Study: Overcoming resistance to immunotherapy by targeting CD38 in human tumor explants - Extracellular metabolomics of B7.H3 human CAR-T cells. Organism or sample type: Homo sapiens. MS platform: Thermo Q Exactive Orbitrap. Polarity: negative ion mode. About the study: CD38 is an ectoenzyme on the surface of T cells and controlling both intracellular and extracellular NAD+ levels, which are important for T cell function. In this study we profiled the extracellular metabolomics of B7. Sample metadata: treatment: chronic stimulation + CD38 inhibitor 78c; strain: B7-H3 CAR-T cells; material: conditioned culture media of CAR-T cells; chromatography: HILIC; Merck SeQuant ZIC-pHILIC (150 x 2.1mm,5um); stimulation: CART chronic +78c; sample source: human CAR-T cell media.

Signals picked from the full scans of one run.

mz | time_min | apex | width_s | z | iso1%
427.053 | 10.48 | 1.5e7 | 17 | 1 | 12
408.046 | 10.48 | 9.3e6 | 17 | - | -
383.046 | 10.50 | 1.6e7 | 17 | 1 | 13
455.084 | 10.50 | 1.0e7 | 10 | 1 | 16
419.067 | 10.50 | 6.1e6 | 16 | 1 | 14
426.056 | 10.50 | 3.7e6 | 17 | - | -
191.019 | 10.52 | 9.2e7 | 21 | 1 | 7
147.029 | 10.52 | 6.0e7 | 21 | 1 | 6
129.019 | 10.52 | 4.9e7 | 20 | 1 | 5
94.980 | 10.52 | 2.3e7 | 31 | - | -
209.030 | 10.52 | 2.1e7 | 20 | 1 | 7
401.057 | 10.52 | 1.4e7 | 16 | 1 | 15
99.008 | 10.52 | 5.2e6 | 9 | - | -
165.040 | 10.52 | 5.1e6 | 23 | 1 | 6
101.024 | 10.54 | 1.9e7 | 27 | 1 | 5
145.014 | 10.54 | 8.7e6 | 14 | - | -
111.008 | 10.54 | 8.6e6 | 10 | 1 | 6
89.024 | 10.56 | 1.1e7 | 9 | - | -
260.998 | 10.58 | 4.3e6 | 8 | 1 | 6
239.016 | 10.60 | 1.1e8 | 9 | 1 | 6
120.012 | 10.60 | 8.5e6 | 8 | 1 | 4
96.969 | 10.62 | 2.8e7 | 3 | - | -
163.024 | 10.62 | 3.1e6 | 14 | 1 | 6
407.027 | 10.64 | 7.5e6 | 5 | 1 | 12
425.037 | 10.64 | 4.3e6 | 6 | 1 | 14
207.014 | 10.64 | 3.5e6 | 12 | - | -
145.014 | 10.65 | 6.7e6 | 12 | - | -
336.993 | 10.65 | 6.4e6 | 7 | 1 | 7
307.006 | 10.65 | 3.9e6 | 8 | 1 | 9
96.969 | 10.67 | 2.2e8 | 6 | - | -
78.959 | 10.67 | 3.1e7 | 5 | - | -
288.996 | 10.67 | 1.0e7 | 8 | 1 | 6
128.035 | 10.67 | 6.7e6 | 10 | - | -
314.905 | 10.71 | 7.6e6 | 15 | - | -
96.969 | 10.73 | 3.7e8 | 7 | 1 | 0
78.959 | 10.73 | 4.7e7 | 5 | - | -
414.845 | 10.73 | 2.0e7 | 10 | 1 | 5
158.925 | 10.73 | 1.5e7 | 10 | - | -
512.821 | 10.73 | 1.3e7 | 13 | 1 | 8
216.928 | 10.73 | 6.6e6 | 17 | - | -
412.881 | 10.73 | 5.7e6 | 14 | - | -
105.019 | 10.73 | 4.5e6 | 10 | - | -
398.885 | 10.73 | 3.3e6 | 14 | - | -
194.946 | 10.75 | 2.9e8 | 10 | 1 | 0
176.935 | 10.75 | 2.3e8 | 10 | 1 | 0
292.923 | 10.75 | 5.2e7 | 9 | 1 | 0
254.912 | 10.75 | 1.4e7 | 10 | - | -
174.946 | 10.75 | 1.2e7 | 14 | - | -
334.879 | 10.75 | 1.1e7 | 10 | 1 | 7
236.902 | 10.75 | 7.9e6 | 10 | - | -
390.900 | 10.75 | 6.5e6 | 10 | - | -
78.959 | 10.79 | 3.7e7 | 8 | - | -
96.969 | 10.81 | 3.2e8 | 6 | 1 | 0
128.035 | 10.81 | 1.7e7 | 20 | 1 | 5
89.024 | 10.83 | 1.0e7 | 13 | - | -
133.014 | 10.91 | 7.2e7 | 9 | 1 | 4
115.003 | 10.91 | 9.7e6 | 9 | 1 | 4
161.045 | 10.91 | 9.6e6 | 19 | 1 | 7
275.021 | 10.91 | 3.1e6 | 7 | 1 | 10
319.011 | 10.91 | 3.1e6 | 7 | 1 | 9
179.056 | 10.93 | 9.6e7 | 12 | 1 | 7
177.004 | 10.93 | 3.4e6 | 16 | 1 | 6
105.019 | 10.94 | 1.6e7 | 19 | 1 | 3
89.024 | 10.94 | 1.0e7 | 12 | - | -
101.024 | 10.94 | 7.8e6 | 22 | - | -
345.057 | 10.94 | 3.1e6 | 12 | 1 | 15
94.980 | 10.96 | 1.4e7 | 10 | - | -
365.053 | 10.96 | 5.5e6 | 8 | 1 | 10
433.133 | 11.06 | 6.0e6 | 13 | 1 | 15
335.157 | 11.08 | 4.3e7 | 14 | 1 | 13
245.125 | 11.08 | 7.9e6 | 14 | 1 | 11
173.104 | 11.08 | 6.3e6 | 14 | 1 | 7
393.011 | 11.12 | 3.5e6 | 17 | 1 | 12
89.024 | 11.14 | 8.7e6 | 30 | - | -
272.040 | 11.16 | 2.7e6 | 15 | 1 | 14
136.033 | 11.17 | 9.9e6 | 20 | - | -
135.030 | 11.19 | 2.1e8 | 24 | 1 | 0
423.022 | 11.21 | 2.3e8 | 14 | 1 | 14
422.025 | 11.21 | 5.6e7 | 14 | - | -
207.014 | 11.21 | 4.9e7 | 17 | 1 | 7
94.980 | 11.31 | 1.7e7 | 27 | - | -
101.024 | 11.31 | 6.4e6 | 50 | - | -
105.019 | 11.43 | 3.0e6 | 6 | - | -
259.022 | 11.44 | 4.1e6 | 10 | 1 | 7
205.035 | 11.50 | 3.9e6 | 10 | 1 | 8
455.084 | 11.56 | 3.5e6 | 12 | 1 | 17
440.132 | 11.58 | 3.4e6 | 12 | 1 | 20
94.980 | 11.62 | 1.6e7 | 14 | - | -
89.024 | 11.62 | 6.8e6 | 9 | - | -
118.998 | 11.64 | 8.4e6 | 9 | 1 | 3
96.969 | 11.66 | 7.5e6 | 22 | - | -
89.024 | 11.76 | 6.6e6 | 22 | - | -
199.969 | 11.86 | 8.6e6 | 9 | 1 | 3
313.003 | 11.86 | 6.0e6 | 9 | 1 | 6
307.150 | 11.86 | 2.9e6 | 25 | 1 | 13
165.040 | 11.88 | 7.9e6 | 9 | 1 | 5
88.988 | 11.88 | 5.7e6 | 4 | - | -
209.030 | 11.88 | 4.6e6 | 9 | 1 | 6
288.949 | 11.97 | 1.3e7 | 12 | - | -
287.953 | 11.97 | 3.3e6 | 12 | - | -
210.972 | 11.99 | 9.8e6 | 12 | 1 | 1
88.988 | 12.01 | 9.3e7 | 11 | 1 | 2
220.939 | 12.01 | 6.6e6 | 7 | 1 | 4
270.938 | 12.09 | 3.6e6 | 14 | - | -
96.960 | 12.15 | 1.2e8 | 12 | 1 | 0
216.909 | 12.17 | 9.4e6 | 14 | - | -
174.937 | 12.17 | 4.0e6 | 11 | - | -
96.960 | 12.19 | 1.2e8 | 7 | 1 | 0
194.927 | 12.19 | 6.8e7 | 11 | 1 | 0
118.942 | 12.19 | 3.2e6 | 15 | - | -
128.035 | 12.23 | 4.4e6 | 132 | - | -
173.009 | 12.27 | 1.2e7 | 12 | 1 | 8
111.008 | 12.27 | 1.1e7 | 14 | 1 | 6
129.019 | 12.27 | 7.7e6 | 12 | 1 | 7
191.019 | 12.29 | 1.5e8 | 14 | 1 | 7
294.993 | 12.29 | 7.1e6 | 13 | 1 | 5
89.024 | 12.31 | 5.6e6 | 27 | - | -
94.980 | 12.33 | 1.7e7 | 18 | 1 | 0
216.981 | 12.43 | 7.3e6 | 16 | 1 | 7
94.980 | 12.45 | 1.7e7 | 12 | - | -
101.024 | 12.45 | 3.9e6 | 91 | - | -
131.082 | 12.55 | 1.7e7 | 16 | 1 | 6
89.024 | 12.60 | 4.9e6 | 11 | - | -
96.969 | 12.76 | 3.5e6 | 38 | - | -
116.983 | 13.14 | 2.1e7 | 21 | 1 | 3
89.024 | 13.24 | 4.1e6 | 14 | - | -
189.004 | 13.41 | 6.2e6 | 12 | 1 | 6
319.063 | 13.53 | 3.5e6 | 17 | - | -
145.098 | 13.55 | 6.0e7 | 16 | 1 | 0
94.980 | 13.55 | 1.7e7 | 65 | - | -
146.101 | 13.55 | 3.9e6 | 15 | 1 | 6
89.024 | 13.57 | 4.3e6 | 6 | - | -
89.024 | 13.90 | 4.2e6 | 43 | - | -
101.024 | 13.90 | 2.9e6 | 20 | - | -
94.980 | 13.92 | 1.8e7 | 34 | - | -
369.197 | 13.94 | 5.7e6 | 33 | 1 | 12
131.082 | 14.01 | 6.6e7 | 18 | 1 | 0
521.326 | 14.01 | 1.6e7 | 20 | - | -
347.215 | 14.01 | 1.3e7 | 17 | 1 | 12
156.077 | 14.01 | 7.2e6 | 18 | 1 | 6
174.101 | 14.01 | 4.2e6 | 20 | 1 | 7
195.086 | 14.01 | 3.7e6 | 37 | 1 | 7
173.104 | 14.03 | 3.0e8 | 20 | 1 | 6
132.086 | 14.03 | 3.3e6 | 18 | 1 | 3
522.329 | 14.07 | 3.4e6 | 20 | 1 | 16
695.441 | 14.09 | 7.6e6 | 18 | - | -
94.980 | 14.24 | 1.7e7 | 42 | - | -
94.980 | 14.32 | 1.8e7 | 7 | - | -
172.958 | 14.32 | 1.1e7 | 35 | - | -
154.947 | 14.32 | 3.7e6 | 29 | - | -
89.024 | 14.63 | 3.3e6 | 46 | - | -
194.905 | 14.73 | 1.6e7 | 53 | - | -
272.882 | 14.73 | 5.9e6 | 63 | - | -
94.980 | 14.99 | 1.5e7 | 31 | - | -
112.937 | 15.05 | 1.0e7 | 12 | - | -
89.024 | 15.40 | 3.0e6 | 59 | - | -
254.981 | 15.50 | 2.8e6 | 14 | 1 | 7
94.980 | 15.82 | 1.4e7 | 37 | - | -
172.958 | 15.82 | 5.4e6 | 43 | - | -
94.980 | 16.37 | 1.3e7 | 13 | - | -
94.980 | 16.65 | 1.4e7 | 31 | - | -
172.958 | 16.92 | 6.6e6 | 81 | - | -
94.980 | 17.14 | 1.3e7 | 17 | - | -
100.985 | 17.34 | 6.2e6 | 6 | - | -
144.975 | 17.48 | 4.4e6 | 7 | - | -
144.975 | 17.61 | 1.7e7 | 8 | - | -
100.985 | 17.67 | 6.5e7 | 31 | - | -
401.870 | 17.67 | 1.5e7 | 27 | - | -
767.415 | 17.67 | 5.7e6 | 19 | - | -
666.280 | 17.67 | 5.6e6 | 21 | 2 | 75
336.900 | 17.67 | 4.3e6 | 31 | - | -
164.964 | 17.67 | 3.5e6 | 32 | - | -
367.881 | 17.69 | 1.1e8 | 24 | 1 | 5
312.913 | 17.69 | 3.3e7 | 30 | - | -
559.814 | 17.69 | 3.0e7 | 23 | 1 | 8
144.975 | 17.69 | 1.8e7 | 16 | 1 | 3
80.012 | 17.69 | 1.0e7 | 18 | - | -
526.827 | 17.69 | 8.0e6 | 22 | 1 | 11
652.789 | 17.69 | 8.0e6 | 26 | - | -
272.921 | 17.69 | 7.0e6 | 33 | 1 | 7
484.849 | 17.69 | 5.9e6 | 27 | 1 | 11
441.863 | 17.69 | 5.8e6 | 27 | - | -
719.263 | 17.69 | 5.7e6 | 17 | 2 | 76
246.942 | 17.69 | 5.4e6 | 29 | - | -
295.906 | 17.69 | 5.3e6 | 30 | - | -
633.295 | 17.69 | 5.1e6 | 21 | - | -
944.023 | 17.69 | 2.7e6 | 19 | - | -
930.690 | 17.71 | 3.0e7 | 22 | 1 | 11
632.793 | 17.71 | 2.9e7 | 23 | - | -
579.810 | 17.71 | 1.7e7 | 22 | 1 | 11
877.709 | 17.71 | 1.1e7 | 19 | 1 | 17
368.383 | 17.71 | 9.4e6 | 24 | 2 | 62
732.092 | 17.71 | 5.6e6 | 22 | - | -
838.059 | 17.71 | 5.4e6 | 17 | - | -
707.771 | 17.71 | 3.4e6 | 16 | - | -
767.750 | 17.71 | 2.8e6 | 10 | - | -
665.778 | 17.73 | 3.6e7 | 23 | 1 | 12
401.369 | 17.73 | 1.1e7 | 24 | 1 | 7
202.952 | 17.73 | 1.0e7 | 32 | - | -
950.688 | 17.73 | 6.1e6 | 21 | 1 | 27
